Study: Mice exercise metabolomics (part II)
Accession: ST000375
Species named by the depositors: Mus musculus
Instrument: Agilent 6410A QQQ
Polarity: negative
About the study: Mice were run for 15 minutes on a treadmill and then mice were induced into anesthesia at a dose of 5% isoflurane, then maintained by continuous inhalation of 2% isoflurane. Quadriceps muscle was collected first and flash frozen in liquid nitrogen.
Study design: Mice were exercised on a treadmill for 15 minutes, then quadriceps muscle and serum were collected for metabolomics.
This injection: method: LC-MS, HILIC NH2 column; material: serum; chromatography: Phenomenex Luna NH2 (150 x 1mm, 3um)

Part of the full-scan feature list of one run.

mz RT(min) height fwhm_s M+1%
255.829 17.01 1.6e3 29 -
171.141 17.01 9.7e2 25 -
260.924 17.01 6.7e2 48 -
134.896 17.03 1.7e3 10 -
176.053 17.03 9.8e2 9 -
339.040 17.05 7.7e2 13 -
160.846 17.08 2.1e3 34 -
299.825 17.08 1.0e3 24 -
259.925 17.08 8.7e2 26 -
313.913 17.08 7.3e2 11 -
157.127 17.11 1.7e3 24 -
366.897 17.11 1.5e3 20 -
335.909 17.11 1.0e3 11 -
256.241 17.11 8.2e2 18 -
143.111 17.13 1.2e3 25 -
235.185 17.13 9.8e2 36 -
261.061 17.15 1.1e3 14 -
174.958 17.16 1.7e3 47 -
199.810 17.16 1.6e3 15 -
173.962 17.16 1.5e3 30 -
268.908 17.16 1.2e3 13 -
444.240 17.16 8.2e2 20 -
274.884 17.16 7.6e2 38 -
219.850 17.18 1.0e3 8 -
501.264 17.20 6.8e2 10 -
330.922 17.21 1.7e3 25 -
195.036 17.21 8.1e2 37 -
259.820 17.25 7.3e2 13 -
489.281 17.26 1.3e3 67 -
211.935 17.26 9.1e2 6 -
157.126 17.28 1.6e3 4 -
171.144 17.28 9.7e2 18 -
270.902 17.28 7.0e2 9 -
297.826 17.30 1.3e3 32 -
313.911 17.31 1.2e3 24 -
440.878 17.31 7.0e2 12 -
477.268 17.31 6.8e2 30 -
162.845 17.33 1.5e3 4 -
338.902 17.33 6.9e2 25 -
257.926 17.35 1.1e3 26 -
248.049 17.35 7.5e2 12 -
121.031 17.36 6.9e2 19 -
268.904 17.38 1.3e3 76 -
311.912 17.38 1.1e3 50 -
212.930 17.38 9.1e2 8 -
361.073 17.38 7.3e2 10 -
157.126 17.40 1.7e3 34 -
285.104 17.40 1.1e3 25 -
397.865 17.40 7.1e2 18 -
297.822 17.41 1.5e3 5 -
198.956 17.43 1.1e3 13 -
515.279 17.43 6.7e2 13 -
310.905 17.45 2.1e3 45 -
214.917 17.45 1.7e3 25 -
337.901 17.46 1.0e3 45 -
365.894 17.46 7.9e2 8 -
350.868 17.46 7.5e2 13 -
171.140 17.48 8.6e2 19 -
161.844 17.48 8.0e2 22 -
209.069 17.48 7.9e2 20 -
325.021 17.50 1.5e3 75 -
176.050 17.51 1.3e3 42 -
276.936 17.53 6.8e2 6 -
160.845 17.55 2.2e3 41 -
162.841 17.55 2.1e3 22 -
115.080 17.55 1.3e3 57 -
211.933 17.55 9.4e2 18 -
129.096 17.55 7.5e2 22 -
297.825 17.56 1.3e3 21 -
136.939 17.58 2.0e3 68 -
350.863 17.60 1.3e3 15 -
335.906 17.60 1.0e3 33 -
208.075 17.60 7.6e2 26 -
141.019 17.60 7.1e2 11 -
489.286 17.61 1.2e3 6 -
283.267 17.63 1.9e3 22 27
196.907 17.63 1.8e3 72 -
195.908 17.63 1.5e3 13 -
164.842 17.63 8.7e2 6 -
257.821 17.65 1.4e3 26 -
461.273 17.66 1.0e3 126 -
116.932 17.66 9.2e2 7 -
176.899 17.68 1.3e3 5 -
211.937 17.68 9.6e2 8 -
173.960 17.70 1.4e3 30 -
420.014 17.70 9.9e2 7 -
270.899 17.70 8.5e2 9 -
384.037 17.71 1.3e3 8 -
195.035 17.71 7.6e2 22 -
433.298 17.75 1.5e3 136 -
352.861 17.75 8.7e2 61 -
209.938 17.76 2.1e3 53 -
171.144 17.76 9.3e2 10 -
338.897 17.76 7.6e2 8 -
470.257 17.78 7.4e2 46 -
261.064 17.80 1.1e3 16 -
365.893 17.80 9.5e2 20 -
299.822 17.81 1.0e3 39 -
501.275 17.83 9.2e2 8 -
259.925 17.83 8.3e2 24 -
635.359 17.85 1.1e3 135 -
313.912 17.85 1.0e3 48 -
174.959 17.86 1.4e3 18 -
285.106 17.86 8.3e2 7 -
141.023 17.86 7.4e2 8 -
134.896 17.88 2.1e3 26 -
503.278 17.88 1.6e3 112 -
161.845 17.88 7.7e2 29 -
515.287 17.88 6.8e2 36 -
444.245 17.90 8.4e2 60 -
365.893 17.91 1.0e3 34 -
261.059 17.91 9.7e2 12 -
155.949 17.91 8.0e2 37 -
143.112 17.93 9.2e2 30 -
199.806 17.95 1.8e3 11 -
366.892 17.95 1.6e3 45 -
198.959 17.95 1.2e3 11 -
310.903 17.96 2.3e3 14 -
257.928 17.96 1.1e3 27 -
806.986 17.96 7.7e2 6 -
159.848 17.96 6.8e2 21 -
176.897 17.96 6.6e2 16 -
257.823 17.98 1.5e3 31 -
289.913 17.98 1.2e3 51 -
162.844 18.00 1.8e3 35 -
347.043 18.00 1.2e3 7 -
285.101 18.00 8.8e2 24 -
198.954 18.01 8.6e2 5 -
338.896 18.01 8.0e2 6 -
259.922 18.01 7.9e2 13 -
136.894 18.01 6.6e2 21 -
173.958 18.03 1.2e3 7 -
637.353 18.03 6.6e2 20 -
297.824 18.05 1.4e3 13 -
257.931 18.05 1.1e3 11 -
261.063 18.05 1.0e3 10 -
155.951 18.06 8.6e2 7 -
212.934 18.06 8.1e2 28 -
268.904 18.10 1.3e3 9 -
335.905 18.10 1.2e3 39 -
219.848 18.10 1.1e3 72 -
297.827 18.11 1.3e3 9 -
489.279 18.13 1.6e3 44 29
337.901 18.13 1.1e3 33 -
116.963 18.13 8.6e2 18 -
162.840 18.15 2.0e3 21 -
370.871 18.15 8.9e2 48 -
442.867 18.15 8.0e2 39 -
156.949 18.15 7.8e2 13 -
487.285 18.18 2.2e3 93 -
136.939 18.18 2.1e3 21 -
261.060 18.18 9.5e2 12 -
211.934 18.18 8.9e2 27 -
196.905 18.20 1.4e3 21 -
173.961 18.20 1.3e3 22 -
171.140 18.20 1.1e3 46 -
141.019 18.20 7.9e2 30 -
160.844 18.21 2.0e3 21 -
176.047 18.21 1.3e3 38 -
198.958 18.21 1.1e3 25 -
440.878 18.21 7.3e2 10 -
199.171 18.21 6.9e2 21 -
273.887 18.21 6.7e2 25 -
157.126 18.23 1.6e3 29 -
314.909 18.23 1.4e3 33 -
332.919 18.23 1.1e3 113 -
338.897 18.25 7.5e2 22 -
283.267 18.26 1.9e3 42 25
396.866 18.26 1.8e3 17 -
249.039 18.26 1.7e3 33 -
366.889 18.26 1.7e3 18 -
311.911 18.26 1.4e3 30 -
59.016 18.26 7.1e2 12 -
159.846 18.26 6.8e2 18 -
260.924 18.28 7.7e2 9 -
164.841 18.28 7.1e2 38 -
272.888 18.30 1.8e3 16 -
143.108 18.30 1.3e3 20 -
440.872 18.30 1.0e3 33 -
259.924 18.30 8.9e2 30 -
121.032 18.30 8.1e2 45 -
212.932 18.30 7.6e2 15 -
155.948 18.30 6.9e2 18 -
444.239 18.30 6.7e2 14 -
297.825 18.31 1.6e3 21 -
199.806 18.31 1.5e3 20 -
261.064 18.31 1.0e3 12 -
235.185 18.31 7.1e2 18 -
370.875 18.31 7.0e2 12 -
173.958 18.33 1.4e3 20 -
189.041 18.33 9.3e2 8 -
397.867 18.33 6.7e2 25 -
221.847 18.35 8.2e2 33 -
208.074 18.35 7.3e2 31 -
134.897 18.36 1.4e3 12 -
285.103 18.36 9.6e2 5 -
248.048 18.36 7.4e2 14 -
195.035 18.38 6.8e2 14 -
352.857 18.40 8.8e2 15 -
331.920 18.40 7.8e2 11 -
